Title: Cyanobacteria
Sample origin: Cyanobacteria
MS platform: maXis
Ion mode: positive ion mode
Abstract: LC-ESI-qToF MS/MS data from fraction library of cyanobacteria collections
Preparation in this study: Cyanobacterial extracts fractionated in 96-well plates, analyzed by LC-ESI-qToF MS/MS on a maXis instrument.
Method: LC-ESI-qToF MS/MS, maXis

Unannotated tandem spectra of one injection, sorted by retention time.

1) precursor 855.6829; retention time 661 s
peaks = {147.088: 8, 158.962: 6, 188.151: 6, 189.047: 6, 200.949: 6, 226.949: 21, 243.130: 7, 252.873: 6, 265.959: 6, 328.252: 6, 333.359: 6, 362.921: 17, 421.371: 6, 428.292: 9, 430.928: 6, 431.396: 7, 438.403: 6, 438.500: 14, 439.514: 16, 441.296: 100, 442.295: 23, 455.309: 10, 462.277: 8, 539.236: 6, 581.910: 6, 719.875: 9, 729.479: 6, 831.576: 7}

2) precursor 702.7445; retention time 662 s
peaks = {158.964: 22, 213.124: 9, 226.952: 100, 227.959: 9, 228.948: 9, 233.149: 11, 257.073: 9, 259.131: 9, 260.135: 12, 267.136: 10, 271.080: 26, 285.056: 9, 294.941: 9, 345.197: 9, 361.367: 10, 362.928: 26, 363.930: 9, 372.266: 9, 430.916: 71, 431.917: 10, 465.384: 10, 498.902: 25, 499.910: 13, 531.324: 9, 566.893: 21, 634.448: 9, 667.402: 11, 699.964: 10}

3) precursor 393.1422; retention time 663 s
peaks = {149.025: 67, 158.961: 59, 226.949: 49, 257.072: 59, 257.918: 51, 265.959: 55, 325.052: 57, 332.295: 48, 376.341: 52, 390.184: 93, 390.264: 48, 390.382: 68, 391.197: 100, 391.271: 57}

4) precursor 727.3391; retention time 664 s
peaks = {123.041: 32, 158.964: 87, 165.126: 50, 218.125: 30, 223.096: 36, 226.952: 100, 228.959: 31, 253.882: 30, 294.939: 40, 311.928: 49, 315.219: 29, 362.930: 31, 363.271: 30, 403.227: 29, 417.178: 35, 420.893: 34, 427.116: 30, 437.272: 31, 456.854: 37, 521.166: 35, 545.426: 31, 566.879: 51, 641.356: 30, 642.455: 30, 685.421: 64, 686.418: 30, 687.797: 31, 693.407: 31}

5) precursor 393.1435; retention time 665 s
peaks = {121.102: 35, 149.023: 29, 226.952: 100, 329.225: 37, 348.240: 43, 390.167: 30, 390.204: 30, 390.260: 55, 390.327: 35, 391.152: 46, 391.184: 36, 391.364: 35}

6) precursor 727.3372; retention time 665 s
peaks = {112.008: 42, 138.065: 36, 158.963: 64, 159.118: 38, 195.102: 38, 200.114: 35, 226.948: 69, 235.102: 38, 237.120: 35, 252.876: 51, 275.151: 38, 276.093: 35, 294.942: 100, 320.858: 36, 362.917: 34, 375.272: 36, 419.273: 34, 422.330: 38, 430.923: 42, 455.308: 73, 456.825: 42, 497.377: 41, 553.390: 37, 641.354: 37, 680.477: 38, 685.431: 60, 686.434: 47, 725.504: 58}

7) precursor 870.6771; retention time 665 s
peaks = {158.961: 6, 180.080: 4, 226.949: 9, 228.952: 3, 310.120: 3, 315.150: 5, 362.925: 4, 430.901: 3, 438.500: 53, 439.503: 25, 440.505: 6, 441.294: 100, 442.295: 22, 443.299: 5, 455.310: 88, 456.315: 32, 457.323: 4, 460.941: 3, 498.901: 3, 515.886: 5, 566.900: 3, 593.266: 4, 702.849: 3, 735.860: 3, 737.521: 3, 867.562: 3}

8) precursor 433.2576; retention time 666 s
peaks = {49.986: 6, 127.148: 27, 141.160: 10, 149.021: 64, 150.027: 30, 151.028: 9, 158.962: 16, 167.034: 7, 168.033: 6, 184.885: 9, 226.950: 100, 265.164: 8, 266.962: 8, 275.160: 14, 293.178: 6, 294.956: 6, 300.973: 6, 307.195: 12, 308.197: 16, 311.277: 7, 346.965: 8, 366.098: 6, 397.751: 8, 415.241: 6, 416.260: 10, 431.114: 6, 431.164: 11, 431.296: 6}

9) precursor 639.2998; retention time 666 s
peaks = {203.086: 49, 226.945: 59, 258.116: 49, 259.140: 61, 264.271: 52, 265.975: 77, 272.192: 100, 272.705: 53, 283.262: 87, 284.276: 78, 299.928: 53, 311.298: 76, 312.237: 59, 313.218: 55, 336.259: 57, 338.192: 83, 343.180: 55, 352.909: 51, 354.319: 54, 371.014: 54, 379.908: 63, 435.313: 53, 455.310: 63, 511.116: 49, 594.339: 51, 636.402: 53, 636.594: 60, 637.313: 52}

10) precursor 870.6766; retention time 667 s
peaks = {158.963: 3, 165.057: 3, 195.096: 3, 226.949: 11, 237.179: 4, 257.151: 3, 315.158: 3, 362.921: 3, 363.085: 4, 430.916: 5, 438.501: 36, 439.507: 19, 440.513: 5, 441.295: 77, 442.298: 24, 443.312: 5, 455.312: 100, 456.315: 29, 498.319: 4, 525.832: 3, 566.880: 7, 593.270: 4, 595.863: 5, 602.848: 3, 867.672: 4}

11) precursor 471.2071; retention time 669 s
peaks = {135.002: 17, 158.966: 23, 172.112: 59, 187.098: 17, 197.974: 19, 200.950: 48, 226.805: 19, 226.951: 50, 241.170: 19, 265.957: 42, 270.973: 35, 271.156: 19, 305.152: 17, 336.926: 33, 338.112: 19, 359.858: 20, 371.244: 21, 401.935: 18, 427.243: 17, 439.291: 17, 468.241: 17, 468.293: 19, 468.437: 28, 468.450: 30, 468.513: 29, 469.268: 45, 469.325: 100, 469.380: 37}

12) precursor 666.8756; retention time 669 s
peaks = {158.961: 76, 173.159: 30, 189.164: 29, 226.948: 100, 239.122: 25, 243.173: 26, 272.202: 34, 280.271: 29, 284.261: 27, 311.225: 26, 312.298: 28, 430.915: 45, 447.368: 26, 498.894: 38, 499.354: 33, 520.793: 26, 527.425: 29, 589.754: 25, 599.345: 25, 604.437: 25, 621.570: 25, 632.432: 25, 636.833: 35, 658.960: 27, 663.450: 38, 664.429: 28, 664.467: 53, 664.623: 43}

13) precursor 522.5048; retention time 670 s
peaks = {123.105: 7, 149.103: 6, 175.022: 6, 175.154: 6, 184.886: 7, 268.300: 5, 276.166: 5, 293.096: 6, 318.999: 5, 338.866: 7, 384.217: 6, 385.134: 7, 388.845: 8, 432.358: 5, 455.310: 100, 456.311: 27, 457.317: 7, 457.377: 6, 480.508: 30, 481.519: 6, 488.832: 5, 492.555: 6, 497.355: 7, 502.538: 7, 504.498: 6, 519.363: 6, 519.558: 9, 520.581: 10}

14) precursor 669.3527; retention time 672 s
peaks = {129.953: 33, 158.921: 41, 214.094: 38, 226.887: 94, 237.042: 30, 243.105: 37, 243.872: 44, 265.885: 43, 289.168: 29, 310.201: 30, 311.206: 60, 328.138: 29, 362.824: 76, 401.822: 29, 430.790: 100, 455.190: 31, 537.749: 34, 563.196: 32, 605.775: 31, 623.272: 31, 623.481: 31, 634.685: 36, 665.321: 42, 666.794: 83, 667.221: 91, 667.300: 96, 667.708: 29, 667.812: 71}

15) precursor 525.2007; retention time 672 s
peaks = {165.968: 10, 184.835: 29, 204.042: 13, 239.920: 11, 242.150: 10, 252.807: 9, 256.193: 10, 284.220: 11, 317.018: 10, 320.765: 14, 327.788: 9, 342.273: 9, 351.399: 9, 388.746: 16, 454.721: 9, 455.184: 100, 456.183: 27, 456.237: 9, 457.196: 19, 480.139: 11, 480.374: 36, 481.380: 22, 485.135: 11, 493.686: 13, 522.442: 21, 523.255: 10, 523.406: 14, 523.445: 27}

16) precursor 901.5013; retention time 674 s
peaks = {150.913: 9, 158.914: 12, 226.886: 31, 362.829: 12, 430.788: 10, 441.206: 9, 455.180: 100, 455.364: 9, 456.185: 24, 457.176: 11, 465.232: 53, 466.238: 11, 467.253: 12, 469.190: 72, 470.198: 15, 471.163: 16, 474.191: 8, 521.101: 11, 544.707: 8, 567.739: 9, 575.094: 11, 593.150: 9, 607.104: 12, 625.078: 11, 634.696: 16, 661.109: 8, 702.660: 9, 898.379: 8}

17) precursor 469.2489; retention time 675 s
peaks = {129.948: 35, 130.111: 18, 134.962: 17, 141.083: 16, 158.918: 35, 172.064: 48, 197.009: 16, 265.886: 59, 267.894: 21, 305.793: 21, 306.917: 17, 308.233: 19, 315.088: 21, 317.005: 20, 329.071: 28, 383.059: 16, 401.817: 23, 415.876: 17, 427.159: 25, 427.322: 19, 466.172: 34, 466.234: 39, 466.403: 100, 466.683: 20, 467.115: 20, 467.177: 54, 467.244: 24, 467.398: 37}

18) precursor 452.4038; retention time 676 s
peaks = {153.808: 42, 188.959: 55, 202.153: 53, 226.190: 54, 228.161: 61, 231.011: 46, 242.867: 46, 254.212: 60, 256.188: 55, 257.205: 57, 278.090: 61, 286.991: 53, 298.699: 46, 310.258: 45, 312.780: 52, 314.869: 53, 329.076: 42, 371.050: 43, 380.318: 65, 387.013: 45, 405.226: 49, 414.433: 71, 436.352: 59, 449.063: 99, 449.140: 100, 450.144: 42, 450.177: 49, 450.366: 42}

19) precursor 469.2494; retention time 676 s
peaks = {115.997: 21, 129.907: 17, 156.895: 19, 170.906: 19, 172.018: 20, 174.913: 20, 181.946: 19, 226.827: 17, 265.810: 100, 285.875: 17, 294.772: 20, 314.035: 19, 315.175: 20, 315.980: 43, 328.986: 31, 329.982: 17, 331.773: 19, 351.001: 21, 378.184: 22, 466.043: 17, 466.176: 27, 466.268: 63, 466.339: 19, 466.842: 18, 466.993: 21, 467.056: 56, 467.118: 22, 467.274: 25}

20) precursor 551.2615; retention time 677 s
peaks = {112.051: 5, 122.022: 9, 130.080: 6, 137.026: 5, 184.004: 6, 198.984: 7, 216.984: 8, 226.820: 6, 294.895: 6, 298.806: 7, 306.934: 5, 310.955: 6, 333.755: 5, 347.774: 7, 374.988: 5, 424.983: 6, 440.963: 12, 451.979: 6, 471.149: 5, 475.022: 7, 475.885: 5, 480.989: 15, 496.996: 100, 497.998: 36, 503.085: 6, 530.082: 6, 548.239: 8, 548.993: 7}

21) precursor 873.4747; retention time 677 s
peaks = {158.874: 21, 166.976: 10, 226.823: 45, 243.030: 10, 243.795: 12, 265.811: 24, 314.975: 11, 362.714: 18, 367.015: 11, 368.709: 13, 398.059: 12, 427.037: 15, 430.673: 12, 438.257: 100, 439.253: 44, 441.047: 66, 442.052: 15, 454.246: 25, 455.050: 51, 455.280: 10, 456.018: 11, 456.059: 19, 537.615: 11, 566.570: 15, 592.936: 11, 598.725: 10, 871.084: 12, 871.153: 11}

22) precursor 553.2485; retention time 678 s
peaks = {122.078: 8, 123.062: 6, 131.957: 6, 156.031: 6, 178.010: 6, 208.955: 8, 229.031: 6, 244.880: 5, 252.968: 8, 255.216: 5, 282.985: 12, 292.066: 6, 298.259: 5, 389.083: 6, 441.096: 12, 441.340: 5, 442.089: 15, 469.207: 8, 497.141: 100, 498.142: 43, 499.150: 15, 509.408: 8, 515.265: 5, 546.706: 6, 550.476: 11, 550.565: 7, 551.201: 63, 551.471: 10}

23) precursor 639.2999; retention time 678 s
peaks = {108.046: 62, 163.037: 69, 198.083: 61, 200.912: 65, 224.177: 62, 226.886: 93, 255.157: 89, 272.130: 66, 283.183: 83, 284.187: 65, 296.825: 62, 301.049: 66, 302.019: 69, 339.095: 65, 362.821: 100, 378.080: 69, 395.039: 61, 401.312: 62, 431.813: 77, 432.748: 66, 506.994: 61, 508.002: 61, 569.143: 87, 574.949: 62, 619.323: 62, 635.287: 66, 637.218: 66, 637.712: 62}

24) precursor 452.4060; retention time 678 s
peaks = {153.004: 34, 174.968: 42, 188.956: 32, 200.140: 38, 221.063: 32, 226.884: 34, 227.180: 35, 228.167: 69, 231.180: 36, 248.057: 41, 254.211: 33, 255.211: 32, 256.178: 41, 267.074: 39, 275.198: 41, 288.054: 35, 333.062: 34, 349.188: 41, 372.059: 39, 381.192: 35, 385.127: 55, 387.135: 33, 413.151: 86, 436.360: 100, 446.017: 43, 449.059: 33, 449.210: 70, 450.229: 34}

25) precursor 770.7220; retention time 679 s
peaks = {108.046: 17, 158.920: 20, 181.070: 11, 212.048: 13, 218.114: 11, 226.887: 100, 230.865: 19, 265.885: 17, 328.845: 14, 339.116: 11, 349.176: 11, 362.824: 49, 430.788: 62, 451.093: 13, 467.250: 11, 498.761: 47, 499.762: 19, 558.170: 11, 566.730: 55, 602.729: 11, 634.688: 36, 634.840: 12, 702.666: 33, 704.388: 11, 766.336: 16, 767.272: 20, 767.978: 16, 769.191: 11}

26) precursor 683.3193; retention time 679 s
peaks = {150.085: 100, 195.045: 87, 196.055: 51, 207.050: 53, 226.885: 73, 235.058: 47, 244.065: 60, 249.066: 53, 264.055: 57, 287.075: 53, 287.105: 57, 288.090: 49, 311.085: 57, 340.799: 58, 353.154: 53, 362.832: 81, 363.184: 55, 380.978: 49, 413.142: 70, 438.314: 46, 475.331: 53, 545.826: 54, 601.118: 55, 613.166: 67, 679.277: 63, 680.195: 69, 680.330: 58, 681.093: 52}

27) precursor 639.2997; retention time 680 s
peaks = {134.947: 36, 158.919: 35, 197.917: 36, 211.033: 33, 226.883: 99, 226.910: 39, 252.200: 35, 255.150: 34, 266.891: 41, 283.188: 52, 284.185: 32, 287.065: 44, 292.208: 32, 357.098: 34, 371.067: 36, 372.047: 32, 374.055: 34, 382.183: 44, 387.017: 40, 393.095: 42, 395.204: 40, 401.829: 40, 447.795: 37, 470.878: 34, 500.778: 38, 567.127: 34, 569.151: 100, 570.156: 71}

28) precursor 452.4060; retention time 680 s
peaks = {109.070: 27, 122.077: 28, 144.063: 24, 148.988: 24, 171.026: 29, 187.017: 27, 187.138: 26, 188.018: 31, 200.145: 31, 212.170: 24, 213.035: 40, 226.190: 100, 226.889: 29, 228.164: 74, 230.176: 32, 236.044: 24, 239.031: 23, 254.211: 75, 256.200: 26, 267.066: 32, 347.865: 32, 379.140: 28, 409.977: 34, 413.109: 26, 436.357: 33, 449.207: 60, 450.216: 66, 450.282: 24}

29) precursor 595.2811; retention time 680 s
peaks = {122.060: 45, 134.052: 48, 173.031: 43, 184.841: 57, 210.051: 52, 226.892: 75, 252.803: 100, 254.207: 86, 256.193: 45, 258.079: 45, 275.075: 42, 276.082: 41, 320.774: 73, 325.954: 47, 333.112: 46, 349.072: 49, 388.741: 48, 456.719: 42, 457.747: 54, 459.784: 43, 497.143: 67, 525.145: 48, 526.136: 51, 538.465: 43, 559.054: 48, 560.165: 57, 592.234: 51, 593.148: 74}

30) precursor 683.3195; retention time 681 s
peaks = {90.924: 55, 150.038: 61, 158.872: 100, 164.913: 62, 188.869: 55, 218.973: 71, 238.822: 57, 245.016: 69, 245.926: 69, 261.983: 64, 272.987: 68, 274.973: 71, 320.971: 58, 396.085: 57, 402.002: 55, 406.958: 57, 438.955: 66, 461.085: 61, 469.059: 58, 478.927: 57, 514.062: 55, 540.969: 56, 596.970: 58, 612.986: 90, 622.997: 55, 643.969: 64, 681.034: 97, 681.371: 60}
